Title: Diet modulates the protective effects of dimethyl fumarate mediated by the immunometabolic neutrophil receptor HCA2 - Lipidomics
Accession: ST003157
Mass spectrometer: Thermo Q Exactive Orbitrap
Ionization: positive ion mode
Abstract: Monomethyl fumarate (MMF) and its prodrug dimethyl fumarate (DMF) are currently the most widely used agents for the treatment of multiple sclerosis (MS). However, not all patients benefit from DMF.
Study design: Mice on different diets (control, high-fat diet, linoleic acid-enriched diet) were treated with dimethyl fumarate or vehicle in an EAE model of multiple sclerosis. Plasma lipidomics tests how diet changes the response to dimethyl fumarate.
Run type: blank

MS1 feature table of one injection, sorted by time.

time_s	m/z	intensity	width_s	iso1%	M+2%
1336	299.062	3.4e4	207	-	-
1336	636.910	2.7e4	257	-	-
1336	957.827	2.5e4	7	90	-
1336	1116.772	2.1e4	19	-	-
1336	1094.994	2.1e4	9	-	-
1337	1015.024	5.2e4	102	-	-
1337	1040.956	3.4e4	11	81	-
1337	622.605	3.0e4	24	-	-
1337	645.600	2.7e4	218	-	-
1337	956.946	2.5e4	53	-	-
1337	587.867	2.5e4	52	-	-
1337	881.946	2.4e4	54	-	-
1339	929.924	1.1e5	49	-	-
1339	1042.053	5.0e4	137	-	-
1339	1036.761	3.2e4	401	-	-
1339	869.904	3.0e4	87	-	-
1339	841.819	2.7e4	19	-	-
1339	1036.012	2.3e4	8	-	-
1339	465.430	2.1e4	45	-	-
1340	931.932	2.6e4	37	-	-
1340	967.981	2.6e4	140	-	-
1340	436.898	2.4e4	180	-	-
1340	1239.085	2.2e4	9	-	-
1341	371.241	5.1e4	190	-	-
1341	1063.779	3.4e4	493	-	-
1343	1002.945	1.5e5	14	73	-
1343	981.885	1.4e5	14	69	-
1343	914.934	9.1e4	94	-	-
1343	958.960	6.3e4	70	-	-
1343	1007.901	6.2e4	12	69	-
1343	1028.958	5.1e4	14	90	-
1343	701.663	2.4e4	18	-	-
1343	825.774	2.3e4	8	-	-
1344	930.928	6.9e4	45	-	-
1344	682.810	3.2e4	277	-	-
1344	1080.984	3.0e4	11	-	-
1344	925.968	2.6e4	67	-	-
1344	371.316	2.6e4	361	-	-
1344	337.075	2.5e4	41	-	-
1344	979.810	2.5e4	57	-	-
1344	699.598	2.4e4	200	-	-
1344	681.486	2.3e4	7	-	-
1345	829.730	2.3e4	110	-	-
1347	663.609	3.9e4	122	-	-
1347	1070.086	3.8e4	152	-	-
1347	465.101	2.6e4	39	-	-
1347	1104.747	2.4e4	14	-	-
1347	539.524	2.3e4	14	-	-
1348	1050.775	2.9e4	386	-	-
1348	1098.118	2.8e4	176	77	-
1348	999.974	2.6e4	15	-	-
1348	1038.030	2.3e4	11	-	-
1348	859.894	2.1e4	14	-	-
1350	1021.916	5.8e4	14	64	-
1350	1095.001	2.4e4	8	-	-
1350	568.482	2.1e4	35	-	-
1351	1016.960	1.3e5	12	77	-
1351	1042.976	6.8e4	11	74	-
1351	1068.991	5.0e4	8	63	-
1351	952.811	3.4e4	500	-	-
1351	928.914	3.2e4	50	-	-
1351	959.964	2.7e4	50	-	-
1351	896.887	2.2e4	12	-	-
1353	995.901	1.0e5	14	72	-
1353	886.905	7.1e4	67	-	-
1353	983.974	3.5e4	102	-	-
1353	1047.929	2.7e4	8	83	-
1354	990.945	2.2e5	16	65	-
1354	813.845	3.5e4	94	-	-
1354	705.696	2.5e4	182	-	-
1354	617.515	2.2e4	182	-	-
1354	448.918	2.1e4	127	-	-
1355	857.865	5.8e4	43	-	-
1355	357.147	2.9e4	479	-	-
1356	677.664	2.8e4	358	-	-
1356	761.097	2.1e4	38	-	-
1358	979.948	1.9e5	13	-	-
1358	1009.916	5.5e4	13	65	-
1358	1035.934	3.2e4	12	62	-
1358	925.915	2.3e4	8	-	-
1358	921.852	2.2e4	20	-	-
1359	983.900	1.0e5	13	78	-
1359	1030.976	7.1e4	13	92	-
1360	1004.961	1.2e5	13	64	-
1360	1056.988	3.8e4	13	88	-
1360	931.784	2.5e4	37	-	-
1360	895.850	2.4e4	8	-	-
1360	524.456	2.2e4	29	-	-
1362	978.945	2.5e5	13	-	-
1362	980.951	6.2e4	13	51	-
1362	691.641	2.6e4	111	-	-
1363	957.957	9.5e4	62	-	-
1363	649.594	2.1e4	8	-	-
1365	649.633	3.8e4	207	-	-
1365	911.915	3.1e4	101	-	-
1365	750.798	3.0e4	154	-	-
1365	954.939	2.1e4	8	-	-
1366	420.885	7.6e4	770	-	-
1366	1071.007	4.6e4	16	82	-
1366	987.995	2.3e4	49	-	-
1366	909.864	2.3e4	11	-	-
1366	913.789	2.1e4	14	-	-
1367	885.898	1.1e5	68	-	-
1367	1044.992	9.1e4	11	68	24
1367	1023.931	3.8e4	14	76	-
1367	719.672	2.7e4	25	-	-
1369	1049.950	3.9e4	10	69	-
1369	1131.767	2.8e4	307	-	-
1369	886.771	2.6e4	147	-	-
1369	1097.021	2.2e4	5	-	-
1369	825.697	2.1e4	110	-	-
1370	985.989	8.1e4	84	-	-
1370	919.817	2.6e4	49	-	-
1370	994.821	2.2e4	27	-	-
1373	992.961	2.4e5	12	74	28
1373	913.929	1.4e5	94	-	-
1373	997.916	1.1e5	11	67	25
1373	1040.040	2.3e4	92	-	-
1373	984.978	2.2e4	26	-	-
1373	914.798	2.1e4	35	-	-
1376	1059.006	3.2e4	15	-	-
1377	1107.833	6.4e4	7	95	57
1377	1032.992	5.4e4	15	68	-
1377	1007.979	5.4e4	16	41	-
1377	1060.011	3.7e4	16	-	-
1377	1043.055	3.5e4	127	-	-
1377	1034.818	3.5e4	8	-	-
1377	1037.949	2.8e4	13	-	-
1377	1033.812	2.8e4	5	-	-
1378	1182.852	6.6e4	8	66	-
1378	1181.852	5.4e4	8	-	-
1378	1076.993	2.2e4	7	-	-
1378	1104.747	2.1e4	39	-	-
1379	897.936	2.5e4	122	-	-
1379	882.764	2.1e4	14	-	-
1381	1006.977	8.1e4	15	-	-
1381	1011.932	3.6e4	13	91	-
1381	505.443	2.8e4	208	-	-
1381	682.891	2.1e4	8	-	-
1382	911.815	2.2e4	19	-	-
1383	1018.970	1.0e5	10	75	-
1383	900.798	3.5e4	23	-	-
1383	1142.812	2.1e4	42	-	-
1385	951.923	7.5e4	8	55	-
1386	1047.009	4.3e4	15	75	-
1386	1073.024	3.6e4	14	80	-
1386	954.940	2.1e4	8	-	-
1388	1082.122	3.4e4	267	-	-
1392	1025.948	1.3e5	11	81	27
1392	942.964	8.9e4	118	-	-
1392	628.837	2.8e4	144	-	-
1392	693.109	2.6e4	400	-	-
1392	884.822	2.2e4	81	-	-
1392	1076.991	2.1e4	11	-	-
1392	965.968	2.1e4	12	-	-
1393	954.842	2.2e4	37	-	-
1394	523.474	2.4e4	35	-	-
1394	1087.027	2.2e4	27	-	-
1394	953.945	2.1e4	7	-	-
1396	941.961	1.3e5	123	-	-
1396	1035.008	4.6e4	16	82	-
1396	1009.812	2.5e4	20	-	-
1396	760.223	2.3e4	46	-	-
1396	896.886	2.2e4	42	-	-
1396	831.805	2.1e4	42	-	-
1396	1047.799	2.1e4	19	-	-
1397	1061.021	3.0e4	16	89	-
1399	828.895	2.4e4	45	-	-
1400	570.459	2.7e4	576	-	-
1400	1098.813	2.5e4	53	-	-
1401	972.004	3.8e4	151	-	-
1403	652.879	4.5e4	876	-	-
1403	587.868	2.1e4	108	-	-
1404	970.773	2.3e4	33	-	-
1404	1318.743	2.2e4	13	-	-
1404	1010.004	2.1e4	27	-	-
1404	614.486	2.1e4	98	-	-
1405	681.486	2.5e4	182	-	-
1408	1075.040	2.1e4	9	-	-
1409	556.860	1.2e5	882	-	-
1409	1023.025	2.3e4	24	-	-
1409	858.842	2.1e4	22	-	-
1411	489.146	2.1e4	119	-	-
1412	682.891	2.4e4	20	-	-
1413	1049.022	4.7e4	16	84	-
1415	900.803	2.9e4	14	-	-
1415	948.971	2.4e4	6	-	-
1416	624.848	1.2e5	882	-	-
1416	969.993	1.1e5	150	-	-
1416	1026.058	6.3e4	211	-	-
1416	907.835	2.1e4	38	-	-
1416	1138.187	2.1e4	15	-	-
1418	1063.038	3.3e4	28	96	-
1418	931.784	2.4e4	57	-	-
1418	953.928	2.2e4	15	81	-
1419	919.816	2.7e4	261	-	-
1419	834.796	2.1e4	28	-	-
1423	774.800	2.1e4	18	-	-
1424	982.789	2.7e4	161	-	-
1424	843.832	2.2e4	74	-	-
1426	855.829	5.6e4	872	-	-
1426	722.866	2.6e4	153	-	-
1426	881.836	2.5e4	129	-	-
1426	975.825	2.5e4	61	-	-
1426	1318.744	2.1e4	68	-	-
1428	882.763	2.3e4	186	-	-
1431	488.956	2.7e4	756	-	-
1431	1009.811	2.1e4	9	-	-
1432	911.813	2.5e4	39	-	-
1434	1116.773	2.3e4	53	-	-
1434	761.097	2.2e4	41	-	-
1434	1088.783	2.1e4	26	-	-
1435	900.791	3.9e4	101	-	-
1436	747.887	2.5e4	431	-	-
1438	719.854	5.8e4	857	-	-
1438	1028.067	2.4e4	188	-	-
1441	572.874	3.3e4	868	-	-
1441	981.776	2.5e4	115	-	-
1441	913.789	2.5e4	128	-	-
1441	1098.812	2.2e4	38	-	-
1442	1099.120	2.2e4	96	-	-
1442	981.957	2.1e4	7	-	-
1443	998.026	9.1e4	177	-	-
1445	1071.088	2.9e4	148	-	-
1445	994.075	2.1e4	18	-	-
1445	823.761	2.1e4	22	-	-
1446	801.695	3.4e4	29	53	-
1446	1210.799	2.1e4	14	-	-
1446	813.848	2.1e4	60	-	-
1447	780.712	2.7e4	14	-	-
1447	779.709	2.5e4	10	-	-
1447	1221.996	2.1e4	25	-	-
1452	1038.757	2.2e4	97	-	-
1453	1230.938	7.3e4	8	104	80
1453	1304.952	5.5e4	8	110	93
1454	1156.920	3.7e4	8	88	-
1456	900.800	2.6e4	8	-	-
1457	1077.799	2.2e4	60	-	-
1458	1054.090	4.8e4	246	-	-
1458	1138.187	2.2e4	56	-	-
1458	1009.811	2.1e4	37	-	-
1461	829.084	2.5e4	262	-	-
1461	1111.158	2.5e4	45	-	-
1464	502.889	8.1e4	696	-	-
1464	1055.094	3.8e4	238	-	-
1464	616.819	2.1e4	22	-	-
1465	941.821	2.3e4	37	-	-
1468	1033.048	2.6e4	553	-	-
1471	883.056	3.3e4	438	-	-
1471	1083.126	2.8e4	293	-	-
1474	694.834	4.1e4	471	-	-
1475	815.875	3.0e4	645	-	-
1475	1049.764	2.4e4	58	-	-
1475	1342.789	2.2e4	37	-	-
1475	1101.034	2.2e4	56	-	-
1475	505.864	2.1e4	32	-	-
1476	1155.815	2.3e4	83	-	-
1479	828.895	2.4e4	164	-	-
1480	965.060	2.8e4	380	-	-
1482	962.834	3.7e4	351	-	-
1482	1020.797	2.6e4	170	-	-
1482	1118.763	2.3e4	179	-	-
1482	1098.813	2.3e4	37	-	-
1482	1332.757	2.2e4	46	-	-
1486	1043.810	2.1e4	67	-	-
1487	1116.773	2.7e4	95	-	-
1488	1125.813	2.4e4	74	-	-
1488	948.818	2.4e4	133	-	-
1488	1130.793	2.2e4	14	-	-
1488	1421.982	2.1e4	34	-	-
1493	1115.787	2.4e4	15	-	-
1493	1314.758	2.2e4	19	-	-
1495	915.830	2.2e4	33	-	-
1497	790.853	2.3e4	265	-	-
1499	1016.806	2.6e4	30	-	-
1499	760.223	2.4e4	237	-	-
1501	813.848	2.3e4	67	-	-
1502	927.804	3.7e4	426	-	-
1502	747.080	3.0e4	814	-	-
1502	799.680	2.1e4	11	-	-
1503	483.460	2.1e4	56	-	-
1505	692.836	1.1e5	882	-	-
1505	905.838	2.1e4	34	-	-
1506	760.823	1.0e5	882	-	-
1506	844.824	4.6e4	754	-	-
1506	1396.754	2.6e4	20	-	-
1506	846.814	2.2e4	37	-	-
1506	1172.736	2.1e4	19	-	-
1508	914.798	2.2e4	20	-	-
1509	569.906	2.1e4	30	-	-
1510	935.864	2.6e4	300	-	-
1510	709.875	2.3e4	26	-	-
1510	1186.748	2.2e4	15	-	-
1512	1087.828	3.2e4	448	-	-
1513	753.615	2.3e4	35	-	-
1514	1009.812	2.2e4	42	-	-
1514	595.586	2.1e4	48	-	-
1517	897.881	2.1e4	18	-	-
1517	794.725	2.1e4	27	-	-
1518	900.785	3.5e4	15	-	-
1520	597.895	5.0e4	877	-	-
1521	1088.784	2.2e4	18	-	-
1522	1130.790	2.2e4	23	-	-
1524	1005.824	5.7e4	753	-	-
1525	858.840	2.8e4	317	-	-
1526	913.788	2.1e4	61	-	-
1528	445.933	3.0e4	826	-	-
1528	911.815	2.6e4	194	-	-
1528	1101.034	2.3e4	16	-	-
1528	915.830	2.2e4	38	-	-
1529	1342.787	2.4e4	41	-	-
1529	1221.993	2.2e4	68	-	-
1530	1038.756	2.2e4	19	-	-
1530	540.449	2.1e4	48	-	-
1536	1196.781	4.3e4	644	-	-
1536	1110.155	2.7e4	290	78	-
1536	469.330	2.2e4	46	-	-
1537	938.845	3.6e4	358	-	-
1537	867.879	3.2e4	408	-	-
1539	472.961	3.0e4	587	-	-
1539	1210.798	2.4e4	34	-	-
1539	746.768	2.2e4	111	-	-
1544	907.834	2.6e4	106	-	-
1546	536.166	3.1e4	875	-	-
1547	1046.790	8.5e4	876	-	-
1547	399.347	2.1e4	53	-	-
1548	676.865	2.3e4	35	-	-
1550	900.784	3.2e4	19	-	-
1550	982.787	2.6e4	77	-	-
1550	896.884	2.3e4	77	-	-
1551	1020.798	2.6e4	135	-	-
1552	1049.766	2.3e4	58	-	-
1556	1116.773	3.1e4	258	-	-
1556	900.800	2.8e4	15	-	-
1556	886.770	2.6e4	65	-	-
1556	681.486	2.2e4	27	-	-
1556	745.861	2.1e4	49	-	-
1558	490.870	3.1e4	642	-	-
1559	992.818	7.4e4	880	-	-
1559	881.836	3.1e4	21	-	-
1559	966.831	2.1e4	38	-	-
1562	1155.816	2.6e4	91	-	-
1562	1047.795	2.5e4	68	-	-
1564	923.818	4.8e4	863	-	-
1564	900.786	3.1e4	49	-	-
1564	709.874	2.5e4	19	-	-
1564	1115.783	2.1e4	24	-	-
1564	1195.766	2.1e4	11	-	-
1566	922.843	2.3e4	34	-	-
1566	436.898	2.3e4	83	-	-
1567	722.865	2.1e4	44	-	-
1568	979.807	2.7e4	291	-	-
1568	1022.828	2.5e4	8	-	-
1568	898.843	2.1e4	12	-	-
1570	805.844	2.1e4	53	-	-
1571	842.827	1.2e5	882	-	-
1571	1168.749	3.6e4	192	-	-
1571	846.814	2.3e4	80	-	-
1571	1022.745	2.1e4	20	-	-
1574	966.783	2.9e4	292	-	-
1574	595.585	2.2e4	54	75	-
1575	897.072	2.5e4	354	-	-
1575	1034.769	2.3e4	62	-	-
1575	563.559	2.2e4	44	-	-
1575	948.817	2.2e4	64	-	-
1578	915.830	2.4e4	18	-	-
1579	989.837	4.2e4	681	-	-
1581	1172.738	2.2e4	14	-	-
1581	1342.789	2.1e4	32	-	-
1582	582.498	2.3e4	122	-	-
1582	941.963	2.3e4	43	-	-
1582	881.835	2.1e4	22	-	-
1583	1043.809	2.8e4	34	-	-
1583	1396.758	2.2e4	45	-	-
1585	1088.783	2.1e4	27	-	-
1585	804.837	2.1e4	12	-	-
1586	1104.746	2.8e4	239	-	-
1586	650.663	2.6e4	47	-	-
1587	1314.755	2.4e4	41	-	-
1587	898.844	2.1e4	14	-	-
1589	1199.758	2.3e4	27	-	-
1593	931.784	2.4e4	35	-	-
1593	854.857	2.2e4	139	-	-
1594	1111.793	2.3e4	12	-	-
1594	705.695	2.3e4	30	-	-
1596	424.364	2.3e4	368	-	-
1596	1111.155	2.1e4	9	-	-
1597	1060.806	6.3e4	753	-	-
1597	1074.822	3.2e4	273	-	-
1597	982.788	2.5e4	41	-	-
1598	692.919	2.7e4	374	-	-
1598	1213.775	2.4e4	14	-	-
1598	813.848	2.1e4	26	-	-
1601	1220.827	2.3e4	124	-	-
1601	845.849	2.2e4	19	-	-
1602	915.829	2.6e4	129	-	-
1602	709.874	2.4e4	21	-	-
1602	802.869	2.3e4	255	-	-
1602	1118.762	2.3e4	24	-	-
1605	951.852	3.7e4	643	-	-
